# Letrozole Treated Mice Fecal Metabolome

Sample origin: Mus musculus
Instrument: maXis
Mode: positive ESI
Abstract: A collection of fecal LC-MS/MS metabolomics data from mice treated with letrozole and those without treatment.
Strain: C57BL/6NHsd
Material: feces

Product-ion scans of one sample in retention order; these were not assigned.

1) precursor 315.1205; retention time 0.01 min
intense (over 30%) at m/z 149.0564 105.0295.
moderate (10 to 30%) at m/z 150.0597.
faint (up to 10%) at m/z 105.0647 77.0338 106.0318.

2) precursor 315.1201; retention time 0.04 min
intense (over 30%) at m/z 149.0563 105.0283.
moderate (10 to 30%) at m/z 150.0575.
faint (up to 10%) at m/z 106.0322 149.0889.

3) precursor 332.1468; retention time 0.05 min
intense (over 30%) at m/z 149.0558 105.0290.
moderate (10 to 30%) at m/z 150.0594.
faint (up to 10%) at m/z 106.0319.

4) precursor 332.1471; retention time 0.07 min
intense (over 30%) at m/z 149.0562 105.0290.
moderate (10 to 30%) at m/z 150.0604.
faint (up to 10%) at m/z 106.0329.

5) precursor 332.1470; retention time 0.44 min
intense (over 30%) at m/z 149.0563 105.0288.
moderate (10 to 30%) at m/z 150.0586.
faint (up to 10%) at m/z 106.0318 77.0333.

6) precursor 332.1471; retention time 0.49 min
intense (over 30%) at m/z 149.0564 105.0292.
moderate (10 to 30%) at m/z 150.0610.
faint (up to 10%) at m/z 106.0325 77.0339 105.0812 107.0338.

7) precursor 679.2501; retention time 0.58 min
intense (over 30%) at m/z 365.1333 337.1021.
moderate (10 to 30%) at m/z 366.1379.
faint (up to 10%) at m/z 338.1021 243.1014 367.1394 164.0770 163.0699.

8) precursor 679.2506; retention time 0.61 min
intense (over 30%) at m/z 365.1334 337.1020.
moderate (10 to 30%) at m/z 366.1357.
faint (up to 10%) at m/z 338.1038 367.1409 243.0946 163.0739.

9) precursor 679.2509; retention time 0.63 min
intense (over 30%) at m/z 365.1336 337.1020.
moderate (10 to 30%) at m/z 366.1362 338.1064.
faint (up to 10%) at m/z 367.1388 339.1050 163.0787.

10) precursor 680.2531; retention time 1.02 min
intense (over 30%) at m/z 365.1340 337.1026.
moderate (10 to 30%) at m/z 366.1377.
faint (up to 10%) at m/z 338.1078 367.1390 339.0950 339.1263 337.1584 243.0997.

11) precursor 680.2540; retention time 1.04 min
intense (over 30%) at m/z 365.1338 337.1003.
moderate (10 to 30%) at m/z 366.1374 338.1064.
faint (up to 10%) at m/z 367.1442 243.0989 339.1080 580.0499.

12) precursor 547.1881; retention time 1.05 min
intense (over 30%) at m/z 337.1025.
moderate (10 to 30%) at m/z 233.0723 338.1017 149.0572 340.1289 265.1000 357.1254.
faint (up to 10%) at m/z 287.0648 339.1047 186.0825 202.0774 545.0541 360.1363 234.0863 435.1373 467.1203 349.0722 198.0752 356.2924 270.1402 142.9300 330.1622 381.0963 288.1083 292.9187 328.9345 212.0952 365.1281 245.0650 394.0550.

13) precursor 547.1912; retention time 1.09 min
intense (over 30%) at m/z 337.1006.
moderate (10 to 30%) at m/z 233.0733 338.1058 149.0581.
faint (up to 10%) at m/z 331.1258 339.0901 429.1597 471.1277 407.1285 311.8854 289.9971 154.0435 175.0234 478.2498 333.0908 182.0269 274.0394 219.0454 213.0183 329.0827 335.3787 364.2117 514.0137 284.0695 280.0316.

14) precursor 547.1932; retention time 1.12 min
intense (over 30%) at m/z 337.1026.
moderate (10 to 30%) at m/z 338.1133 233.0713.
faint (up to 10%) at m/z 373.0231 142.0670 241.0054 153.0502 240.0534 220.1033 339.0988 324.9087 285.0381 188.0391 532.1319 410.9598 360.0023 366.1624 342.9063 193.0359 316.9051 508.0005.

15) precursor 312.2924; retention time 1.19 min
intense (over 30%) at m/z 105.0303 149.0536.
moderate (10 to 30%) at m/z 77.0375.
faint (up to 10%) at m/z 83.0575 251.1443 115.0182 148.0296 187.1196 120.0724 123.0842 216.9064 182.0407 132.0750 180.0563 233.0409 133.0409 197.0078 268.9110 253.0462 202.0773.

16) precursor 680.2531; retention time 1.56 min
intense (over 30%) at m/z 365.1338 337.1025.
moderate (10 to 30%) at m/z 366.1383 338.1049.
faint (up to 10%) at m/z 367.1424 243.0983 337.0237 163.0742 423.9817 628.0032 339.1036 557.9601 662.9842 249.1395 183.0698 617.2188 278.0638 393.2723 365.2828 469.0278 488.7435 337.3115.

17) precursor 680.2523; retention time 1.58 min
intense (over 30%) at m/z 365.1335 337.1014.
moderate (10 to 30%) at m/z 366.1393 338.1085.
faint (up to 10%) at m/z 367.1379 339.1133 338.1604 528.1432 590.0250.

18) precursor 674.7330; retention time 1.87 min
intense (over 30%) at m/z 365.1348 163.0710 337.1023.
moderate (10 to 30%) at m/z 164.0739 149.0544 366.1414.
faint (up to 10%) at m/z 204.0815 186.0745 536.8028 83.0140 467.9918 337.1569 609.2167 233.1273 366.9687 644.7160 222.1048 344.4242 398.7840 434.1045 447.1509 468.1326 429.1656 531.0298 583.2589 431.1708 243.0981 165.1132 316.1219 315.1477 150.0600 343.1802 315.1166.

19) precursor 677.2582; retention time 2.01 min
intense (over 30%) at m/z 365.1341 337.1021.
moderate (10 to 30%) at m/z 366.1339.
faint (up to 10%) at m/z 163.0694 338.1020 243.0981 289.1399 343.1609 356.0987 367.1401 492.2238 352.1493 447.1577 466.9436 448.1248 316.1205 342.0630 545.0527 492.0313 612.0763 315.1226 105.0272 233.0603 149.0588 164.0670 570.7369.

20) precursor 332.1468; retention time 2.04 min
intense (over 30%) at m/z 149.0562 105.0290.
moderate (10 to 30%) at m/z 150.0593.
faint (up to 10%) at m/z 106.0350 105.0654 158.0905.

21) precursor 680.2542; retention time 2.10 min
intense (over 30%) at m/z 365.1344 337.1026.
moderate (10 to 30%) at m/z 366.1371 338.1043.
faint (up to 10%) at m/z 367.1384 268.1161 365.2618 192.0553 479.8866 478.8319 189.1223 411.9428 613.9048 642.0937 660.0959 635.3918 485.0338 340.0969 393.9906 451.0363 474.0117 392.0576 489.9383 604.7710 244.0975 495.9748 609.0522 355.1095 474.2042 337.2231 355.3135.

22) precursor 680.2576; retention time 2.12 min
intense (over 30%) at m/z 365.1341 337.1013.
moderate (10 to 30%) at m/z 366.1378.
faint (up to 10%) at m/z 338.1042 367.1433 243.0942 351.0966 554.9219 340.4091 289.1263 556.9002 445.9549 452.8098 465.8505 440.1933 571.0293 623.2636.

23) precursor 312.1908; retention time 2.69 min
intense (over 30%) at m/z 105.0294 149.0582.
moderate (10 to 30%) at m/z 204.0476 135.0352.
faint (up to 10%) at m/z 201.0925 220.0420 211.1713 128.9813 143.0724 148.0302 215.0206 111.0732 137.0774 210.0430 269.0692 154.9289 184.0434 158.0611 167.9538 182.1172 233.0622 200.0750 153.1172 199.9954 180.8833 164.0751 236.1645 187.9840 172.0946 195.0258 236.0236 180.0744 282.1380 176.0982 270.1017 160.0258.

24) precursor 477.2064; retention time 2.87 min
intense (over 30%) at m/z 134.0922 197.1267.
moderate (10 to 30%) at m/z 162.0509.
faint (up to 10%) at m/z 135.0970 252.1113 164.0685 217.2729 140.0679 143.0411 322.0730 198.1202 215.0137 189.0824 195.1718 227.0094 98.0545 298.1507 345.1082 208.0563 284.9645 255.0729 241.1047 243.0833 353.0931 120.0784 180.0967 185.0047 248.1208 123.0392 94.0229 299.1471 331.2286 218.0757 246.0355 332.2006 438.2077.

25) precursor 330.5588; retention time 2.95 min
intense (over 30%) at m/z 149.0558.
moderate (10 to 30%) at m/z 162.0512 105.0286 300.0367.
faint (up to 10%) at m/z 282.0280 208.0550 150.0594 246.0056 163.0564 238.0365 264.0159 254.0315 106.0307 256.0381 267.1073 144.0383 202.0144 164.0723 236.0181 218.0081 199.1410 77.0350 251.0909 235.0915 209.1280 269.0727 265.0262 235.0388 265.0791 292.1317 266.1780 170.0518 141.0586 298.0702 214.1217 202.9847.

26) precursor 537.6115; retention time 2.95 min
intense (over 30%) at m/z 208.0556 337.1073 149.0555 440.2553.
moderate (10 to 30%) at m/z 471.0645 162.0508 209.0605 331.0558 453.0542 330.1182 442.2424 329.1465 283.1392 208.0942 148.0346 334.0904 457.0885 332.0650.
faint (up to 10%) at m/z 295.2170 484.2637 249.0829 338.1060 535.2598 357.1954 107.0473 294.2176 521.2443 224.0876 113.1158 316.1576 365.1344 455.0990 155.0670 333.0877 441.2547 156.0384.

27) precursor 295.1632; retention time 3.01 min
intense (over 30%) at m/z 195.1092 133.0712 295.1642.
moderate (10 to 30%) at m/z 95.0548 121.0730 177.0976.
faint (up to 10%) at m/z 97.0710 132.0618 149.1013 197.1236 132.0769 120.0446 150.0554 135.0817 196.1100 147.0833 177.0638 96.0519 150.0890 199.0796 134.0713 174.0532 180.1023 80.0437 82.0587 116.0349 108.0222 118.0596 98.0532 91.0499 136.0590 84.0777 178.0801 220.0407 198.1358 172.0768.

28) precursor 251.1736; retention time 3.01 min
intense (over 30%) at m/z 151.1185 251.1756.
moderate (10 to 30%) at m/z 152.1245 249.1513 109.0677 131.0720.
faint (up to 10%) at m/z 119.0620 150.1090 109.0915 149.0660 145.0233 110.0854 94.0650 136.0437 106.0241 134.0659 164.1211 158.0558 162.1100 149.1065 123.0860 133.0663 120.0094 136.0898 84.0759 187.0201 161.0333 163.1142 175.0307 130.0605 132.0368 161.1059 132.0880 183.0446 160.0746 175.1655.

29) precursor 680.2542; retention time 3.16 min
intense (over 30%) at m/z 365.1346 337.1023.
moderate (10 to 30%) at m/z 366.1360 338.1051.
faint (up to 10%) at m/z 367.1401 339.1067 391.1429 340.1543 368.1848 84.0790 436.2174 354.1086.

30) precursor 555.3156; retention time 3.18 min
intense (over 30%) at m/z 555.3191 537.3062 538.3007 100.0701 421.2089.
moderate (10 to 30%) at m/z 171.1475 162.0517 337.1025 410.1315 422.2144 271.2137 239.1210 366.1407 439.2511 394.1010 146.0552 155.1166 365.1304 265.1458 519.2999 403.0510 241.1507 180.0341 302.0746 455.2142 516.0533 407.0765 529.9951 287.1561 263.0938 293.0523.
faint (up to 10%) at m/z 254.0394 440.2252 199.1880 224.0565 200.0828.

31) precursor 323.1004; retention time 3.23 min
intense (over 30%) at m/z 162.0511.
moderate (10 to 30%) at m/z 144.0415 163.0547.
faint (up to 10%) at m/z 116.0441 138.0894 219.0478 120.0768 107.0431 171.0809 162.1026 104.0589 240.0549 308.1897.

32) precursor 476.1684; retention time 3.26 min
intense (over 30%) at m/z 162.0518.
moderate (10 to 30%) at m/z 209.1094 268.1118 105.0273 323.1196 118.0441.
faint (up to 10%) at m/z 299.0759 384.2128 361.1411 191.0747 301.1728 368.1417 222.0553 297.1578 302.0879 316.1176 218.9553 392.1407 396.0524 266.0157 337.1592 206.1067 211.0671 345.1241 216.9435 387.1077 158.1034 223.0886 158.0708 232.0542 313.0717 391.1722 211.1013 258.1756 323.1978 143.0237.

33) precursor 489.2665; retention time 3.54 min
intense (over 30%) at m/z 199.1422 120.0748 227.1319.
moderate (10 to 30%) at m/z 263.1313 267.0981 116.0751 295.1371 183.1505 202.1189 285.1456.
faint (up to 10%) at m/z 138.0863 233.1347 142.0618 276.1260 313.1069 415.0978 150.0484 244.0626 237.1097 298.1266 303.1345 132.0754 262.0966 165.0891 487.2183 328.1356 207.0809 366.1646 139.0349 350.9805 98.0975 185.1007 251.1334 168.0972 297.9720 155.0687.

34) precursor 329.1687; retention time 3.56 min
intense (over 30%) at m/z 149.0559 105.0294.
moderate (10 to 30%) at m/z 152.0665.
faint (up to 10%) at m/z 86.0918 149.1010 329.1642 160.0403 183.0838 100.0714 171.0901 214.1250 287.0804 264.1887 327.1556 153.0724 311.1452 159.0279 159.0912 179.1044 77.0315 193.1084 195.0724 228.0999 209.0455 213.0488 122.0848 133.1060 254.0692 112.0750 154.0591 137.0454 241.1548 106.0612 121.0059 222.1033 265.0644.

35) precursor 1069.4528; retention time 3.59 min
intense (over 30%) at m/z 1069.4492.
moderate (10 to 30%) at m/z 608.2711 857.3177 1066.5110 171.1181 337.1040.
faint (up to 10%) at m/z 688.5246 185.0901 919.3489 1014.3438 338.1055 780.6236 622.3085 935.8113 899.1587 547.2701 787.6927 272.1141 668.8131 1067.7832 1057.1210 871.3135 906.8694 160.0420 416.1746 792.3231 759.0574 201.1199 627.2047 432.1081 825.2008 1028.4161 1048.5220 369.1593 827.8494 451.1054.

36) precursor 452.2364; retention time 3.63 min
intense (over 30%) at m/z 146.0771 100.0714.
moderate (10 to 30%) at m/z 259.1613 213.1614 156.0590 124.1081 241.1591 166.0842 128.0640.
faint (up to 10%) at m/z 215.0233 221.0946 399.0457 145.1298 193.0896 181.1068 134.1041 386.0417 98.0917 147.0484 242.1250 134.0282 144.0730 383.1573 452.2415 86.0923 336.0662 157.0661 179.1001 361.1624 105.0284 293.0977 220.0697 330.1291 111.0153 116.0673 141.0663.

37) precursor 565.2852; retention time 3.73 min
intense (over 30%) at m/z 337.1018 275.1622.
moderate (10 to 30%) at m/z 162.0698 251.1199 338.1033 485.3061 163.0774 120.0755 247.0856 239.1082 249.0950 116.0657 299.1814 319.0639 303.1479 262.0399 263.1361 180.1013 309.0793.
faint (up to 10%) at m/z 84.0390 504.6955 166.0546 260.0801 163.1121 244.0430 110.0676 204.0657 276.1575 299.0729 450.6779 511.2375 166.0988 116.0967 169.0897 199.1780 211.1399.

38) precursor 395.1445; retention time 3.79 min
intense (over 30%) at m/z 162.0510.
moderate (10 to 30%) at m/z 263.0594 193.0840 273.1485 163.0527 288.1661 212.0406 237.1595 164.1099 373.0660 223.1213 221.0602 235.1299 145.1017 121.0733 208.0528 219.0926 127.1055 246.0648 275.0880 349.1932 230.1527 331.1218.
faint (up to 10%) at m/z 176.0669 291.1191 266.0886 169.0942 114.0316 201.0957 220.0578 288.0864 98.0921 185.0723 253.0812 79.0532 130.0838.

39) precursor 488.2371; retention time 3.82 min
intense (over 30%) at m/z 166.0467 122.0569.
moderate (10 to 30%) at m/z 138.0529 108.0400 488.2320 126.0515 295.1677 173.0707 125.0665 144.0773.
faint (up to 10%) at m/z 375.1005 203.0992 307.1582 132.0997 337.0959 210.0786 348.1861 283.1440 371.2923 217.0590 251.0908 145.0945 120.0778 275.1094 115.9871 486.2965 154.1190 275.1792 306.1351 154.0545 212.1338 116.0773 135.0875 371.2061 102.0498 258.1469.

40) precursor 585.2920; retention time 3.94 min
intense (over 30%) at m/z 166.0463 585.2880.
moderate (10 to 30%) at m/z 295.1632 116.0686 541.2726.
faint (up to 10%) at m/z 138.0521 120.0764 170.1151 122.0563 583.3610 277.1542 181.0924 269.1310 126.0502 271.1470 542.2714 324.1715 285.0835 251.1433 452.6655 275.1230 250.2238 267.0952 296.1632 402.1756 147.0589 148.0429 262.0372 348.1291 409.6974 144.0975 233.1597 304.1659 175.0853 166.0192 183.0760.
